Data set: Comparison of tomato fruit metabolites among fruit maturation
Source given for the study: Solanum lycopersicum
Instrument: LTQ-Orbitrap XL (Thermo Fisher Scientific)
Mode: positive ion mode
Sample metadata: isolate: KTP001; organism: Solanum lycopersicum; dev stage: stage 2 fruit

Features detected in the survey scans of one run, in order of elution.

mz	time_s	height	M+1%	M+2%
199.298	3485	6.0e4	-	-
236.178	3485	4.3e4	-	-
578.311	3485	3.3e4	-	-
578.299	3485	3.3e4	-	-
235.185	3491	6.4e4	-	-
327.130	3496	4.4e4	-	-
578.041	3496	3.2e4	-	-
137.096	3502	4.8e4	-	-
578.121	3504	3.6e4	-	-
578.309	3504	3.4e4	-	-
327.125	3506	5.1e4	-	-
578.024	3506	3.7e4	-	-
199.293	3508	7.2e4	-	-
578.324	3508	3.3e4	-	-
577.953	3510	4.5e4	-	-
104.107	3514	3.9e4	-	-
578.148	3514	3.5e4	-	-
199.291	3516	6.2e4	-	-
327.118	3516	5.1e4	-	-
445.120	3518	8.7e4	23	18
327.135	3518	4.7e4	-	-
578.192	3518	3.7e4	-	-
463.131	3520	2.0e5	26	18
480.157	3520	3.4e4	-	-
371.101	3522	4.7e4	-	-
311.294	3527	3.9e4	-	-
717.555	3533	1.7e5	23	-
804.604	3533	8.2e4	-	-
674.532	3533	4.3e4	-	-
327.142	3533	3.4e4	-	-
327.148	3535	3.4e4	-	-
199.295	3537	7.0e4	-	-
577.974	3537	4.4e4	-	-
577.943	3537	4.1e4	-	-
805.608	3539	4.4e4	-	-
327.128	3541	5.6e4	-	-
655.499	3541	3.9e4	35	-
235.184	3548	7.3e4	-	-
327.107	3550	4.8e4	-	-
760.578	3552	2.2e5	43	12
